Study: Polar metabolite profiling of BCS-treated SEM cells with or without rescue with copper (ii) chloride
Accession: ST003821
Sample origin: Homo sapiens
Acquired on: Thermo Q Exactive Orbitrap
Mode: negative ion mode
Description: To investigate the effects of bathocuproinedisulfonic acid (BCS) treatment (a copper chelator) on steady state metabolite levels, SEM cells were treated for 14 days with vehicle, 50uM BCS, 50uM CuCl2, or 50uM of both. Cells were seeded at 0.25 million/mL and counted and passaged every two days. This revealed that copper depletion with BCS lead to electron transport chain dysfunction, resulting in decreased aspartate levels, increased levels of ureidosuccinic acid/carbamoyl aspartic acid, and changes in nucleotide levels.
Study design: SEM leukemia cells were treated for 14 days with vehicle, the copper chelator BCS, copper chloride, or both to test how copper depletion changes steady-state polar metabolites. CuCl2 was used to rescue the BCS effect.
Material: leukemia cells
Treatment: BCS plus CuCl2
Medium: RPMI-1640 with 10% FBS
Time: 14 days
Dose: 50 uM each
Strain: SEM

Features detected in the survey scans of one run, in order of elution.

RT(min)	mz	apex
5.92	283.264	1.2e6
5.94	183.000	1.2e6
5.94	232.986	4.0e5
5.97	391.187	7.0e5
5.97	398.799	6.7e5
5.97	153.946	4.2e5
5.99	243.990	3.3e5
5.99	88.107	5.6e5
6.02	378.970	1.4e6
6.02	171.103	5.4e5
6.02	122.025	4.5e5
6.04	394.748	1.5e6
6.04	625.952	1.4e6
6.04	71.014	7.1e5
6.04	154.996	5.6e5
6.06	396.038	3.5e5
6.07	398.806	6.5e5
6.07	183.988	6.1e5
6.07	242.176	3.6e5
6.07	135.030	2.5e5
6.09	416.947	1.2e6
6.09	395.194	4.6e5
6.09	165.020	3.0e5
6.09	248.973	2.8e5
6.11	394.744	9.2e5
6.11	131.091	5.7e5
6.11	213.041	2.6e5
6.11	343.968	2.4e5
6.13	394.867	3.9e5
6.14	101.061	6.0e5
6.14	168.008	3.7e5
6.14	88.107	3.1e5
6.14	256.974	2.1e5
6.16	395.181	1.0e6
6.16	139.023	5.4e5
6.16	277.996	4.7e5
6.16	215.995	2.7e5
6.18	395.167	8.9e5
6.18	258.089	1.8e5
6.19	87.997	5.9e5
6.19	139.998	3.4e5
6.19	277.018	3.1e5
6.19	233.155	2.9e5
6.19	198.986	2.8e5
6.19	288.917	2.7e5
6.19	241.217	1.9e5
6.21	143.108	1.3e6
6.21	814.922	5.7e5
6.21	472.943	3.7e5
6.21	241.036	3.5e5
6.21	237.124	3.2e5
6.21	229.977	2.1e5
6.21	84.443	1.7e5
6.23	395.066	2.8e5
6.24	184.961	2.5e5
6.24	280.984	2.0e5
6.24	249.150	1.5e5
6.26	107.991	2.9e5
6.26	828.896	2.9e5
6.26	182.989	2.8e5
6.26	154.048	2.2e5
6.26	169.001	1.5e5
6.28	394.882	4.1e5
6.29	154.995	3.1e5
6.29	88.107	2.1e5
6.29	417.949	1.8e5
6.29	418.943	1.6e5
6.31	394.743	5.3e5
6.31	394.759	9.8e5
6.31	459.905	2.0e5
6.31	167.988	1.9e5
6.31	250.145	1.7e5
6.31	236.106	1.6e5
6.31	269.249	1.2e5
6.33	606.055	1.9e5
6.34	129.092	5.6e5
6.34	264.160	3.3e5
6.34	166.015	2.7e5
6.34	84.444	2.5e5
6.34	344.980	2.1e5
6.34	76.970	2.0e5
6.36	348.996	9.4e5
6.36	185.155	1.6e5
6.38	148.044	4.6e5
6.38	105.019	2.0e5
6.38	277.145	1.8e5
6.41	157.087	3.1e5
6.41	84.444	2.7e5
6.41	98.025	1.7e5
6.41	444.972	1.5e5
6.41	169.087	1.4e5
6.43	394.770	3.8e5
6.43	292.965	1.3e5
6.43	761.972	1.1e6
6.43	84.333	8.7e5
6.43	509.014	3.1e5
6.43	212.003	2.6e5
6.43	153.990	2.5e5
6.43	576.919	1.4e5
6.43	157.051	1.2e5
6.43	322.981	1.1e5
6.43	100.986	1.1e5
6.46	154.058	1.5e6
6.46	203.083	7.6e5
6.46	781.955	3.3e5
6.46	367.991	1.3e5
6.46	262.013	1.2e5
6.48	394.881	2.3e5
6.48	335.060	1.1e5
6.48	129.056	3.7e5
6.48	220.179	3.4e5
6.48	205.035	2.9e5
6.48	294.983	1.9e5
6.48	239.060	1.2e5
6.48	269.249	1.2e5
6.48	354.012	1.0e5
6.51	394.993	1.2e6
6.51	148.044	5.5e5
6.51	762.972	3.8e5
6.51	108.004	3.0e5
6.51	744.989	2.3e5
6.51	170.020	1.5e5
6.51	80.891	1.4e5
6.51	127.040	1.1e5
6.53	368.011	5.8e5
6.53	84.444	2.8e5
6.53	99.008	2.3e5
6.53	281.248	2.2e5
6.53	171.066	2.0e5
6.53	391.183	1.9e5
6.53	362.809	1.8e5
6.53	322.981	1.4e5
6.53	213.982	1.1e5
6.53	152.992	1.1e5
6.56	395.174	5.2e5
6.56	171.103	4.3e5
6.56	161.036	2.1e5
6.56	158.127	2.0e5
6.56	398.804	1.9e5
6.56	428.934	1.7e5
6.56	177.997	1.1e5
6.58	458.903	9.2e5
6.58	286.920	5.8e5
6.58	115.040	5.5e5
6.58	568.984	4.0e5
6.58	106.996	3.3e5
6.58	230.986	2.8e5
6.58	105.019	2.4e5
6.58	88.004	2.1e5
6.58	213.041	2.1e5
6.58	112.985	2.1e5
6.58	80.891	2.0e5
6.58	154.048	1.6e5
6.58	201.041	1.5e5
6.58	461.904	1.4e5
6.58	167.988	1.4e5
6.58	287.041	1.3e5
6.58	625.065	1.1e5
6.60	135.030	2.7e5
6.60	426.992	2.4e5
6.60	185.155	2.0e5
6.60	80.965	2.0e5
6.60	137.036	1.8e5
6.60	432.921	1.0e5
6.63	460.901	5.1e5
6.63	561.989	3.4e5
6.63	199.991	2.5e5
6.63	118.005	1.5e5
6.63	231.051	1.3e5
6.63	103.040	1.3e5
6.65	350.004	2.7e5
6.65	362.806	2.0e5
6.65	137.024	1.8e5
6.65	150.002	1.7e5
6.65	127.004	1.5e5
6.65	199.098	1.2e5
6.68	459.905	2.3e5
6.68	244.986	1.3e5
6.68	562.990	1.0e5
6.70	425.989	1.2e6
6.70	394.760	3.5e5
6.70	154.996	2.6e5
6.70	153.990	1.9e5
6.70	185.082	1.6e5
6.70	131.035	1.2e5
6.70	158.998	1.1e5
6.70	546.010	1.1e5
6.70	796.926	1.1e5
6.70	330.980	1.0e5
6.73	780.953	8.6e5
6.73	135.030	2.3e5
6.73	213.186	1.8e5
6.73	188.035	1.8e5
6.73	99.008	1.7e5
6.73	111.994	1.4e5
6.75	400.949	1.9e5
6.75	166.015	1.8e5
6.75	354.011	1.5e5
6.78	227.202	4.0e5
6.78	288.917	2.6e5
